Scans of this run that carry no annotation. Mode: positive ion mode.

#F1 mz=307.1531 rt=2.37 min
92.046:15.36 | 108.046:19.54 | 127.046:9.37 | 156.017:7.18 | 156.078:36.50 | 173.063:9.97 | 218.024:8.47 | 230.082:7.48 | 245.115:15.05 | 307.154:100.00

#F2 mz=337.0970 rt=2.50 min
253.087:15.30 | 273.094:12.79 | 276.080:20.51 | 277.082:10.48 | 290.095:8.13 | 291.104:61.38 | 292.107:9.55 | 295.100:38.31 | 319.100:100.00 | 320.104:23.39

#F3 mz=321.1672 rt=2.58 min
248.084:3.63 | 259.083:3.56 | 260.081:3.06 | 261.090:2.30 | 276.078:7.01 | 291.104:17.08 | 292.104:4.04 | 304.075:2.40 | 319.109:2.75 | 321.167:100.00

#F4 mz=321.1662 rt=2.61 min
247.069:6.33 | 248.087:23.88 | 249.086:7.40 | 259.074:9.28 | 260.083:9.87 | 276.078:27.29 | 277.080:7.35 | 291.102:72.22 | 292.103:27.78 | 321.166:100.00

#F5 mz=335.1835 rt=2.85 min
249.093:10.30 | 263.106:18.18 | 264.119:5.93 | 273.088:5.35 | 291.101:27.51 | 292.107:7.42 | 295.095:10.24 | 306.128:11.74 | 319.095:26.29 | 335.183:100.00

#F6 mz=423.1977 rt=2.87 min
123.112:3.03 | 157.044:3.21 | 177.091:2.84 | 201.038:4.52 | 245.151:12.81 | 246.158:3.49 | 289.143:14.58 | 290.147:4.06 | 364.127:2.78 | 423.198:100.00

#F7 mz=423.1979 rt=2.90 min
157.043:3.20 | 245.152:14.89 | 251.119:2.47 | 275.104:2.08 | 289.141:25.56 | 290.142:2.19 | 305.112:2.47 | 331.214:2.13 | 421.187:7.03 | 423.198:100.00

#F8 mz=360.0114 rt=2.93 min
95.078:43.68 | 123.116:95.41 | 133.101:100.00 | 135.043:55.18 | 151.114:86.23 | 153.054:52.88 | 172.071:47.12 | 297.105:51.71 | 319.090:45.97 | 357.168:50.59

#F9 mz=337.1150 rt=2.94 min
255.067:47.36 | 278.059:13.61 | 279.068:32.62 | 291.101:12.37 | 293.084:63.96 | 297.080:79.54 | 298.083:21.48 | 319.100:12.66 | 321.079:100.00 | 322.084:10.97

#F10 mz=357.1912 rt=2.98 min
147.043:33.67 | 163.040:78.32 | 187.075:22.13 | 205.087:14.45 | 265.052:100.00 | 266.055:18.97 | 305.083:17.85 | 323.092:70.56 | 324.097:38.99 | 337.108:17.25

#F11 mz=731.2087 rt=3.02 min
307.161:8.65 | 324.096:11.81 | 335.180:10.30 | 365.188:12.63 | 377.099:100.00 | 378.110:36.94 | 379.176:68.26 | 380.181:14.15 | 395.107:12.23 | 416.115:27.34

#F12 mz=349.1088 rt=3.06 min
274.061:12.34 | 286.082:3.42 | 287.073:7.51 | 289.090:4.80 | 291.106:6.62 | 301.106:5.87 | 317.082:100.00 | 318.086:20.04 | 319.085:3.73 | 329.102:3.93

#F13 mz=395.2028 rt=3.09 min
273.096:20.48 | 301.086:18.60 | 303.106:14.47 | 304.076:21.92 | 305.085:14.82 | 319.095:100.00 | 319.180:34.77 | 320.104:25.51 | 393.133:23.10 | 395.208:67.04

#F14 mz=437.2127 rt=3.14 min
259.169:8.76 | 303.157:37.38 | 306.159:5.55 | 312.079:5.73 | 317.063:5.19 | 347.101:7.15 | 377.074:8.94 | 421.135:5.90 | 435.219:11.45 | 437.215:100.00

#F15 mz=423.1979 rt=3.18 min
109.064:17.54 | 191.114:8.11 | 261.049:8.55 | 289.136:17.98 | 331.216:9.43 | 347.089:13.82 | 348.087:8.99 | 350.095:8.55 | 363.093:8.55 | 423.198:100.00

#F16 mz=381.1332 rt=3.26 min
117.053:100.00 | 118.061:3.67 | 251.015:5.44 | 265.087:16.19 | 266.093:5.58 | 289.077:3.67 | 291.117:4.49 | 378.226:4.49 | 379.181:6.12 | 381.134:10.07

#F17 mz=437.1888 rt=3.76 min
205.048:4.28 | 291.108:11.69 | 292.102:3.51 | 303.121:8.96 | 307.087:4.28 | 319.092:7.53 | 373.134:3.51 | 437.192:100.00

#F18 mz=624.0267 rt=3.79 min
331.952:3.81 | 393.968:4.03 | 415.970:3.52 | 455.989:3.76 | 475.994:4.33 | 477.988:6.48 | 540.005:14.86 | 558.017:5.16 | 622.028:100.00 | 624.029:3.26

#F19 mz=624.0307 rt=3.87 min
331.952:4.07 | 393.971:5.11 | 413.978:3.13 | 455.986:3.59 | 475.995:5.26 | 477.988:7.39 | 540.007:15.70 | 541.005:3.61 | 558.015:5.47 | 622.028:100.00

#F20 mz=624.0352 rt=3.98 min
331.952:3.69 | 393.972:4.17 | 413.979:3.04 | 455.985:4.38 | 475.995:3.33 | 477.986:7.79 | 540.005:16.99 | 558.015:4.98 | 622.028:100.00 | 624.033:3.39

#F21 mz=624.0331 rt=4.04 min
331.951:2.47 | 393.972:4.25 | 413.982:2.44 | 415.969:2.66 | 455.985:2.54 | 475.993:3.37 | 477.989:6.68 | 540.007:14.03 | 558.019:5.35 | 622.029:100.00

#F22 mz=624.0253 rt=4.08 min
331.953:3.71 | 393.972:4.16 | 413.982:3.06 | 455.989:3.88 | 475.995:3.99 | 477.987:7.46 | 540.008:17.74 | 541.013:3.43 | 558.018:5.85 | 622.029:100.00

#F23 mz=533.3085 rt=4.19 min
223.176:1.61 | 245.150:3.94 | 267.167:1.72 | 289.144:3.54 | 311.149:12.87 | 312.159:2.01 | 377.103:1.93 | 405.184:5.08 | 406.194:1.35 | 533.307:100.00

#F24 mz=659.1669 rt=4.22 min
273.093:5.94 | 301.082:5.53 | 319.094:16.22 | 320.108:3.94 | 341.079:100.00 | 342.084:19.69 | 359.084:6.05 | 375.057:9.00 | 393.063:4.35 | 411.074:11.52

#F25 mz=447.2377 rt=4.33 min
173.078:16.36 | 174.084:1.16 | 306.079:1.83 | 321.097:37.18 | 322.095:7.11 | 393.983:2.64 | 445.227:3.31 | 447.239:100.00

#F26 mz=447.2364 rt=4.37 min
173.079:5.65 | 174.081:0.66 | 321.097:11.07 | 322.098:1.80 | 447.237:100.00

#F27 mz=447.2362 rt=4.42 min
173.078:8.06 | 174.068:0.78 | 189.020:0.67 | 316.120:0.59 | 321.096:28.10 | 322.097:3.31 | 323.096:0.96 | 333.177:0.65 | 341.097:0.59 | 447.235:100.00

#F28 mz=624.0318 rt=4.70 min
322.227:5.15 | 325.237:10.20 | 331.954:4.39 | 393.970:4.17 | 455.987:3.48 | 475.994:4.04 | 477.991:5.86 | 540.006:13.27 | 558.018:4.80 | 622.028:100.00

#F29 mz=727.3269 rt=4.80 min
173.076:8.37 | 321.100:5.33 | 435.163:3.70 | 447.233:3.47 | 453.179:14.06 | 454.175:3.39 | 595.239:2.02 | 601.190:6.27 | 602.190:4.01 | 727.327:100.00

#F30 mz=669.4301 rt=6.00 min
341.085:3.95 | 429.169:2.60 | 546.417:2.18 | 622.028:4.45 | 623.016:2.10 | 666.366:3.53 | 667.006:2.27 | 667.419:4.95 | 669.432:100.00

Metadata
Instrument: microTOF LC
Preparation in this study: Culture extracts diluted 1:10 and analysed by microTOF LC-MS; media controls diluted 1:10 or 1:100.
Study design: Extracts of Streptomyces sp. QL37 wild type, lug gene mutants and strains with lug genes expressed from an ermE promoter were grown on MM and R5 media and analysed alongside media controls and a lugdunomycin standard. The design tests the role of lug genes in lugdunomycin production.
Run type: standard
Project: Streptomyces species QL37 standards
